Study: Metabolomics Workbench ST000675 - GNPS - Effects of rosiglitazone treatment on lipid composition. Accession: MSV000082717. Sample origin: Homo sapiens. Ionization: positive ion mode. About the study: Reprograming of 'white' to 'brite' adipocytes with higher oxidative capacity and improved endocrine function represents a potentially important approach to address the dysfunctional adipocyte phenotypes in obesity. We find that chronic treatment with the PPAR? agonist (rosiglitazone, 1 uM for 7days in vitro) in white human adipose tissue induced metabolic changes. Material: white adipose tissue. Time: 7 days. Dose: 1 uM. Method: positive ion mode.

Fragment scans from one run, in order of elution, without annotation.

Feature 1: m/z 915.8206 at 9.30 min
m/z	279.232	575.502	576.505	599.503	600.506	601.518	602.521	603.534	604.536	615.497	616.501	617.513	618.515	619.531	620.532	642.515	772.614	880.745	897.746	898.754
RelativeIntensity	0.032	0.053	0.090	0.053	0.103	0.355	0.652	0.079	0.148	0.564	1.000	0.369	0.692	0.034	0.067	0.067	0.032	0.079	0.032	0.819

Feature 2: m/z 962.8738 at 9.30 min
m/z	88.114	116.144	339.292	523.428	575.487	577.513	599.500	601.513	602.509	603.533	604.531	605.544	615.496	617.512	629.552	631.565	633.579	643.533	644.529	645.538	649.522	651.530	661.518	663.501	663.540	663.566	665.519	803.679	909.750	909.785	911.786	913.743	927.787	945.755	945.822	962.862
RelativeIntensity	0.106	0.040	0.005	0.005	0.006	0.009	0.007	0.027	0.006	0.035	0.009	0.024	0.028	0.029	0.006	0.007	0.016	0.014	0.013	0.029	0.006	0.006	0.005	0.022	0.014	0.009	0.010	0.014	0.006	0.010	0.018	0.005	0.069	0.083	0.007	1.000

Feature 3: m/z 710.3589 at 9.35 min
m/z	135.123	247.237	339.277	339.298	409.329	411.346	437.365	439.362	465.388	493.425	521.450	523.461	523.483	549.486	549.510	577.516	577.549	605.553	675.628	693.616
RelativeIntensity	0.033	0.045	0.092	0.092	0.319	0.675	1.000	0.120	0.561	0.478	0.213	0.115	0.066	0.202	0.168	0.413	0.034	0.494	0.540	0.075

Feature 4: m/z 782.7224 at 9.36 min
m/z	88.114	467.408	495.441	523.472	551.501	579.530	765.664	782.715
RelativeIntensity	0.297	0.024	0.074	0.546	0.443	0.025	0.020	1.000

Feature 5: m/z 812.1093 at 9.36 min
m/z	88.115	89.119	116.144	117.147	250.246	467.412	492.445	513.393	522.460	523.462	524.463	524.487	525.370	537.444	537.487	538.450	539.389	539.412	539.434	550.497	551.492	551.510	552.480	552.500	552.521	577.515	578.514	579.520	580.528	580.542	588.495	589.523	603.515	623.486	794.722	795.619
RelativeIntensity	0.350	0.172	0.464	0.136	0.067	0.874	0.031	0.079	0.128	0.032	0.032	0.064	0.064	0.065	0.065	0.228	0.065	0.130	0.033	0.263	0.470	0.181	0.132	0.198	0.127	0.236	0.823	1.000	0.660	0.422	0.034	0.340	0.034	0.280	0.079	0.040

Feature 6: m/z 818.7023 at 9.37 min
m/z	261.223	262.228	263.204	516.426	517.421	518.426	519.433	520.440	521.445	522.448	523.453	536.438	545.385	545.456	547.462	549.483	550.493	561.439	562.456	573.440	574.492	575.493	577.497	577.516	578.523	589.508	599.495	600.495	601.502	602.518	603.509	604.536	605.527	782.645	801.671	818.703
RelativeIntensity	0.007	0.008	0.007	0.007	0.009	0.032	0.087	0.095	0.119	0.056	0.027	0.007	0.010	0.009	0.019	0.014	0.029	0.012	0.021	0.009	0.007	0.021	0.008	0.008	0.032	0.010	0.040	0.054	0.063	0.028	0.016	0.007	0.007	0.007	0.177	1.000

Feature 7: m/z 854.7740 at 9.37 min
m/z	177.125	313.270	493.420	535.475	537.488	538.498	539.491	549.482	551.499	552.502	557.430	563.503	565.520	575.507	577.524	578.511	579.532	580.509	581.462	581.504	591.533	593.530	595.525	597.479	598.512	599.501	601.506	601.529	608.525	608.539	794.580	819.662	819.731	837.663	837.729	837.771
RelativeIntensity	0.048	0.045	0.069	0.097	0.434	0.082	0.069	0.153	0.339	0.053	0.100	0.640	0.526	0.057	0.212	0.074	0.054	0.105	0.051	0.383	0.089	0.055	0.104	0.041	0.131	0.127	0.064	0.129	0.095	0.069	0.071	0.056	0.222	1.000	0.052	0.102

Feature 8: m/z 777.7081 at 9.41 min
m/z	477.396	478.396	479.409	480.415	481.425	482.429	489.395	490.399	491.410	492.413	503.409	504.415	505.428	506.429	517.426	518.430	519.440	520.445	532.444	548.476	559.474	560.473	561.486	562.491	573.489	574.492	575.507	576.508	588.507	589.518	590.523	601.519	602.522	742.644	759.736	760.656
RelativeIntensity	0.257	0.430	0.638	0.990	0.175	0.252	0.102	0.135	0.119	0.205	0.337	0.517	0.114	0.224	0.170	0.329	0.092	0.250	0.121	0.116	0.103	0.312	0.111	0.292	0.083	0.192	0.378	1.000	0.210	0.079	0.243	0.081	0.385	0.083	0.081	0.312

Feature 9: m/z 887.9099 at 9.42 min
m/z	259.210	313.276	339.295	547.473	548.473	549.495	550.491	552.503	573.490	574.490	575.503	576.504	577.512	578.514	587.458	588.475	589.482	590.488	591.519	596.473	599.501	600.508	601.516	602.521	603.521	604.538	605.521	613.485	614.487	615.498	616.504	630.565	770.621	852.712	870.723
RelativeIntensity	0.030	0.033	0.034	0.067	0.093	0.074	0.056	0.052	0.344	0.705	0.360	0.788	0.323	0.285	0.096	0.268	0.217	0.329	0.037	0.042	0.075	0.193	0.161	0.376	0.061	0.100	0.033	0.150	0.391	0.132	0.262	0.030	0.030	0.359	1.000

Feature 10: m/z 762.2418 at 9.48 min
m/z	149.139	463.376	465.399	467.418	489.392	491.405	491.419	495.431	517.422	519.444	573.479	575.505	577.522	744.720
RelativeIntensity	0.081	0.395	0.396	0.505	0.885	0.555	0.148	0.223	0.341	0.152	0.240	1.000	0.870	0.273

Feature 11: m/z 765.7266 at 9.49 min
m/z	263.238	264.241	465.395	466.399	467.410	468.413	491.410	492.413	493.426	494.429	519.442	520.445	521.458	522.461	547.473	548.476	549.488	550.492	575.504	576.506	577.520	578.522	603.534	604.539	748.655	763.229
RelativeIntensity	0.069	0.039	0.367	0.524	0.672	0.887	0.678	0.955	0.162	0.314	0.328	0.633	0.076	0.171	0.314	0.754	0.096	0.259	0.404	1.000	0.120	0.384	0.042	0.178	0.097	0.030

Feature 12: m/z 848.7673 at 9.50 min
m/z	74.100	88.114	102.129	535.462	537.484	545.461	547.465	549.460	549.485	551.493	552.508	561.500	563.501	575.503	577.515	579.517	589.520	590.488	591.497	603.554	813.750	831.659	831.690	848.760
RelativeIntensity	0.020	0.019	0.329	0.017	0.015	0.013	0.012	0.012	0.025	0.031	0.020	0.012	0.018	0.129	0.063	0.011	0.095	0.011	0.036	0.011	0.029	0.028	0.023	1.000

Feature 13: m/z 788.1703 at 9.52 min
m/z	161.135	487.381	488.493	489.395	490.494	491.416	493.433	501.387	502.407	508.503	514.387	514.408	515.405	517.420	563.492	564.513	565.508	565.534	575.512	577.513	603.539	605.551	770.718	770.752	771.642
RelativeIntensity	0.197	0.314	0.057	0.057	0.229	0.745	0.258	0.463	0.463	0.058	0.117	0.352	0.352	0.118	0.245	1.000	0.123	0.184	0.186	0.311	0.667	0.254	0.359	0.072	0.774

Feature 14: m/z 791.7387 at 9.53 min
m/z	261.221	263.237	264.241	491.408	492.412	493.424	494.426	495.440	496.443	517.425	518.428	519.440	520.443	522.459	545.456	546.459	547.472	548.475	573.487	574.490	575.502	576.505	601.519	602.521	603.535	604.537	756.660	774.667	789.160
RelativeIntensity	0.031	0.076	0.041	0.591	0.792	0.794	1.000	0.128	0.230	0.301	0.540	0.410	0.676	0.050	0.231	0.506	0.164	0.374	0.346	0.794	0.223	0.562	0.329	0.899	0.054	0.201	0.084	0.399	0.038

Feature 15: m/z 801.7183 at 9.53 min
m/z	161.133	501.394	502.397	527.410	528.412	577.519	578.523
RelativeIntensity	0.064	0.114	0.207	0.180	0.332	0.401	1.000

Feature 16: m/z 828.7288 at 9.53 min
m/z	161.132	162.135	507.436	519.438	526.396	527.405	528.411	529.415	530.427	531.438	533.454	543.437	545.456	547.473	555.438	557.454	569.454	571.470	573.488	583.468	585.486	597.487	599.502	601.516	603.535	604.535	605.541	625.519	793.672	810.772	811.680
RelativeIntensity	0.063	0.042	0.056	0.050	0.037	0.186	0.413	0.500	0.043	0.479	0.391	0.073	0.072	0.088	0.030	0.091	0.041	0.096	0.100	0.058	0.070	0.198	0.200	0.041	0.163	0.685	1.000	0.034	0.052	0.072	0.376

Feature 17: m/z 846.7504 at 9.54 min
m/z	74.099	100.113	279.233	280.233	535.475	537.495	549.487	550.490	552.510	563.468	564.467	575.508	576.495	577.526	589.485	590.489	591.504	592.500	602.502	617.518	618.520	829.679	829.768	829.795
RelativeIntensity	0.228	0.036	0.067	0.050	0.038	0.045	0.526	1.000	0.035	0.068	0.123	0.039	0.036	0.036	0.493	0.846	0.212	0.395	0.037	0.086	0.237	0.034	0.040	0.079

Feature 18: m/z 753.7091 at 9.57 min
m/z	452.381	453.392	454.396	465.394	466.396	467.406	468.411	479.408	480.411	481.424	482.425	493.425	494.427	496.442	507.439	508.442	509.457	510.457	521.455	522.457	524.475	535.471	536.474	537.487	538.491	549.483	550.488	563.502	564.504	566.521	577.517	578.520	591.535	592.534	736.651
RelativeIntensity	0.036	0.433	0.715	0.093	0.146	0.109	0.205	0.577	1.000	0.146	0.262	0.270	0.505	0.066	0.222	0.450	0.064	0.129	0.080	0.187	0.044	0.168	0.479	0.050	0.126	0.112	0.311	0.148	0.529	0.053	0.226	0.733	0.030	0.110	0.061

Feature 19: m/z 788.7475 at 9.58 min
m/z	161.132	252.267	487.376	489.395	489.490	490.494	491.407	491.502	493.423	501.389	515.409	517.423	519.435	520.505	521.449	529.425	534.517	545.455	549.487	565.518	571.479	573.493	575.501	577.521	599.508	601.516	603.533	605.549	753.646	771.641	771.745	788.752
RelativeIntensity	0.064	0.044	0.136	0.137	0.041	0.071	0.224	0.094	0.095	0.138	0.340	0.065	0.031	0.030	0.049	0.059	0.063	0.034	0.082	1.000	0.046	0.034	0.097	0.100	0.132	0.091	0.098	0.298	0.032	0.144	0.053	0.291

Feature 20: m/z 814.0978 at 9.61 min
m/z	88.113	250.251	252.250	468.418	514.491	514.505	515.389	515.411	516.485	516.517	516.551	527.419	552.506	553.523	554.503	554.519	589.534	590.529	591.529	796.723
RelativeIntensity	0.424	0.447	0.045	0.061	0.320	0.371	0.128	0.128	0.128	1.000	0.064	0.260	0.266	0.133	0.133	0.067	0.274	0.309	0.481	0.718

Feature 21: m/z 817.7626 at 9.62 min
m/z	261.222	262.225	263.238	494.428	517.426	518.428	519.440	520.443	521.455	522.459	543.441	544.445	545.457	546.460	547.471	548.475	571.473	572.475	573.488	574.490	576.506	599.503	600.505	601.520	602.521	782.672	800.682	815.088
RelativeIntensity	0.083	0.048	0.057	0.030	0.332	0.521	0.792	1.000	0.433	0.655	0.121	0.242	0.203	0.404	0.076	0.079	0.115	0.289	0.146	0.344	0.047	0.486	0.995	0.126	0.375	0.159	0.757	0.039

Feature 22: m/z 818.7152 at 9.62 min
m/z	261.222	262.225	263.236	517.426	518.429	519.438	520.445	521.449	522.460	523.464	543.443	544.444	545.453	546.460	547.465	548.473	549.481	571.472	572.477	573.483	574.491	575.496	599.504	600.507	601.511	602.522	603.526	783.676	800.683	801.688	818.712
RelativeIntensity	0.031	0.025	0.030	0.071	0.184	0.371	0.525	0.602	0.258	0.232	0.020	0.077	0.127	0.096	0.154	0.029	0.035	0.020	0.080	0.142	0.098	0.129	0.076	0.329	0.530	0.076	0.133	0.081	0.023	0.452	1.000

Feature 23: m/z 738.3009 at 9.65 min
m/z	339.305	437.350	437.377	439.376	465.391	465.423	467.409	493.422	493.433	495.456	521.444	521.466	523.464	523.476	549.483	551.490	577.526
RelativeIntensity	0.150	0.192	0.043	0.620	1.000	0.088	0.611	0.308	0.265	0.045	0.682	0.419	0.093	0.270	0.813	0.192	0.725

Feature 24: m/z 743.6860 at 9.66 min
m/z	212.210	441.384	442.392	467.404	468.414	469.416	470.418	495.442	496.447	497.448	498.452	523.469	524.474	525.477	526.481	552.512	553.509	554.508	582.542	741.296	743.684
RelativeIntensity	0.011	0.014	0.016	0.044	0.163	0.266	0.147	0.046	0.128	0.224	0.157	0.028	0.094	0.251	0.193	0.026	0.037	0.041	0.010	0.010	1.000

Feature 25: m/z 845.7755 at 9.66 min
m/z	261.219	262.223	263.233	520.444	521.448	522.452	523.464	544.448	545.450	546.459	547.466	548.472	549.479	550.482	563.462	571.468	572.478	573.478	574.485	575.496	576.507	577.519	589.483	598.490	599.495	600.500	601.508	602.513	603.527	627.534	628.532	810.696	827.703	828.707
RelativeIntensity	0.040	0.046	0.049	0.044	0.032	0.030	0.033	0.062	0.238	0.442	0.762	0.975	0.633	0.386	0.040	0.045	0.130	0.214	0.253	0.047	0.072	0.095	0.066	0.170	0.458	0.536	0.172	0.227	0.031	0.040	0.059	0.126	0.065	1.000

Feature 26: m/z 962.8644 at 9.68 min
m/z	88.114	277.211	563.476	573.493	575.500	599.500	601.521	603.513	605.564	615.492	625.512	629.557	633.586	643.544	645.543	651.542	663.500	663.539	689.592	766.692	787.701	827.710	880.733	893.782	909.796	909.812	911.807	911.842	927.747	927.785	927.817	927.840	944.818	945.633	945.767	962.858
RelativeIntensity	0.072	0.016	0.011	0.011	0.026	0.031	0.050	0.012	0.015	0.103	0.015	0.027	0.152	0.014	0.067	0.068	0.027	0.047	0.012	0.013	0.010	0.010	0.014	0.014	0.016	0.011	0.085	0.014	0.011	0.011	0.059	0.018	0.056	0.033	0.035	1.000

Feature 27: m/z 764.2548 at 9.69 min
m/z	465.379	465.397	467.409	491.392	491.411	491.428	493.408	493.428	519.416	519.438	521.440	521.465	547.478	549.491	551.495	575.503	577.516	577.529	747.639
RelativeIntensity	0.217	0.526	0.901	0.212	0.527	0.232	0.077	0.039	0.179	0.397	0.199	0.119	0.530	0.123	0.041	1.000	0.395	0.458	0.095

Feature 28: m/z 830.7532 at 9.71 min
m/z	261.220	531.439	533.455	535.472	545.456	547.471	557.456	559.471	561.489	571.471	573.488	575.500	585.488	587.503	599.502	601.515	613.520	795.685	813.695
RelativeIntensity	0.044	0.246	1.000	0.482	0.273	0.128	0.066	0.399	0.043	0.257	0.223	0.044	0.164	0.203	0.426	0.149	0.037	0.073	0.396

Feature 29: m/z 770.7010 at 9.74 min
m/z	95.090	184.178	266.253	467.417	468.413	469.416	470.420	471.416	493.435	494.427	495.427	496.434	497.441	498.445	499.446	499.470	522.449	522.465	523.466	524.465	525.473	526.486	527.486	550.491	550.512	551.497	552.487	552.510	553.496	578.518	579.519	580.528	581.534	608.565	753.685	770.705
RelativeIntensity	0.009	0.006	0.008	0.009	0.050	0.094	0.096	0.060	0.010	0.028	0.112	0.143	0.105	0.059	0.014	0.010	0.010	0.036	0.068	0.103	0.095	0.029	0.018	0.011	0.014	0.066	0.056	0.042	0.064	0.025	0.058	0.082	0.083	0.007	0.018	1.000

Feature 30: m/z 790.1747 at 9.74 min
m/z	252.268	254.282	488.930	489.403	490.392	490.487	490.509	491.392	491.408	491.427	492.509	492.529	493.410	493.427	517.427	519.451	520.534	523.484	545.456	547.458	573.488	575.482	575.511	577.490	601.521	603.532	605.548	772.768
RelativeIntensity	0.129	0.052	0.036	0.120	0.036	0.323	0.335	0.180	0.408	0.108	0.528	0.180	0.276	0.366	0.597	0.265	0.037	0.037	0.253	0.038	0.259	0.117	0.195	0.078	0.438	0.319	0.599	1.000

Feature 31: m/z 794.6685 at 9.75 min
m/z	263.237	264.240	492.413	493.424	494.429	495.436	496.445	497.448	519.440	520.444	521.449	522.460	523.464	547.472	548.476	549.480	550.491	551.495	575.503	576.507	577.510	578.523	579.526	603.533	604.538	605.541	777.686	792.168
RelativeIntensity	0.035	0.033	0.034	0.251	0.628	0.788	0.746	0.638	0.264	0.796	0.943	0.474	0.490	0.179	0.620	0.742	0.188	0.234	0.182	0.736	1.000	0.094	0.133	0.031	0.160	0.253	0.115	0.034

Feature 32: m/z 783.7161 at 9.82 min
m/z	468.415	481.434	482.427	483.436	484.441	495.438	496.435	497.449	498.450	508.448	509.447	510.449	510.475	511.461	512.467	521.473	522.470	523.460	524.467	536.474	537.483	538.473	539.498	540.496	550.491	551.496	552.498	564.514	565.514	566.505	566.523	579.520	580.542	593.542	594.538	783.713
RelativeIntensity	0.014	0.031	0.078	0.122	0.035	0.053	0.029	0.016	0.012	0.046	0.078	0.024	0.022	0.043	0.046	0.011	0.045	0.082	0.128	0.036	0.065	0.047	0.028	0.052	0.025	0.066	0.041	0.023	0.058	0.045	0.049	0.010	0.035	0.017	0.010	1.000

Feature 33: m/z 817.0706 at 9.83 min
m/z	121.103	261.223	263.238	287.234	313.275	491.415	495.441	515.405	517.429	518.529	519.443	519.552	521.459	523.464	534.528	543.435	543.460	545.458	547.450	547.480	549.487	552.538	562.556	571.474	571.489	573.490	575.491	575.511	577.518	592.555	599.502	601.518	781.691	799.673	799.737	799.790
RelativeIntensity	0.035	0.045	0.065	0.119	0.084	0.039	0.520	0.054	0.309	0.036	1.000	0.041	0.405	0.149	0.242	0.261	0.036	0.309	0.051	0.102	0.336	0.037	0.037	0.236	0.065	0.204	0.055	0.255	0.168	0.038	0.526	0.263	0.088	0.601	0.050	0.034

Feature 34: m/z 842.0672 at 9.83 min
m/z	268.263	495.440	521.449	544.532	547.479	573.504	599.509	600.526	601.521	604.537	605.556
RelativeIntensity	0.200	0.543	0.418	0.712	1.000	0.146	0.299	0.598	0.299	0.300	0.150

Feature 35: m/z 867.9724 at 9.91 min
m/z	88.114	89.117	116.144	117.147	519.419	521.454	521.463	522.451	522.472	524.478	535.451	550.489	551.513	552.498	561.499	566.473	568.430	572.470	573.492	576.501	576.513	578.524	579.522	580.532	593.504	594.487	594.507	594.532	606.546	607.568	608.554	608.579	799.646	850.720	850.764	864.957
RelativeIntensity	0.883	0.242	1.000	0.202	0.072	0.090	0.114	0.126	0.174	0.072	0.164	0.197	0.235	0.219	0.093	0.169	0.075	0.113	0.094	0.133	0.088	0.278	0.443	0.481	0.198	0.135	0.436	0.218	0.259	0.133	0.194	0.130	0.178	0.169	0.533	0.070

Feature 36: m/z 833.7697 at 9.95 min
m/z	263.237	533.455	534.459	535.473	536.474	537.489	538.491	545.456	546.457	547.472	548.474	550.491	559.474	560.477	561.485	562.490	573.486	574.491	575.503	576.508	587.503	588.504	589.521	590.524	601.523	602.523	604.539	616.536	798.699	815.804	816.709
RelativeIntensity	0.034	0.196	0.363	0.504	1.000	0.094	0.138	0.030	0.077	0.198	0.358	0.050	0.117	0.304	0.359	0.624	0.308	0.601	0.079	0.214	0.110	0.322	0.038	0.108	0.111	0.220	0.038	0.044	0.042	0.032	0.309

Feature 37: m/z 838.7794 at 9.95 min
m/z	88.113	496.440	521.472	522.478	523.470	550.491	550.510	551.474	551.503	565.488	577.525	579.527	579.547	607.577	778.703	838.786
RelativeIntensity	0.297	0.049	0.014	0.014	0.042	0.010	0.010	0.044	0.082	0.015	0.020	0.076	0.015	0.026	0.038	1.000

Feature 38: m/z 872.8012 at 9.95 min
m/z	261.221	263.236	549.487	550.491	551.495	571.472	572.475	573.484	574.491	575.497	576.506	577.510	597.486	598.491	599.497	600.507	601.510	603.528	627.529	837.721	854.730	855.735
RelativeIntensity	0.039	0.034	0.041	0.075	0.060	0.040	0.153	0.409	0.759	1.000	0.422	0.438	0.092	0.333	0.526	0.389	0.498	0.038	0.032	0.112	0.036	0.831

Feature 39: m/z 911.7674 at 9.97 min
m/z	59.065	262.263	275.206	550.493	564.500	610.592	612.479	614.483	614.520	892.860	893.821	893.854	894.694	894.733	911.776
RelativeIntensity	0.035	0.030	0.014	0.044	0.010	0.031	0.021	0.015	0.010	0.025	0.006	0.142	0.048	0.178	1.000

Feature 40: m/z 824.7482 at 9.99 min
m/z	521.456	522.462	523.464	524.469	525.474	526.482	527.486	548.477	549.479	550.485	551.488	552.499	553.501	576.508	577.509	578.515	579.519	580.534	581.529	604.541	605.545	606.546	607.547	806.721	807.721	824.750
RelativeIntensity	0.010	0.039	0.078	0.109	0.105	0.061	0.027	0.028	0.078	0.121	0.118	0.065	0.042	0.019	0.063	0.083	0.078	0.026	0.014	0.008	0.012	0.030	0.025	0.006	0.018	1.000
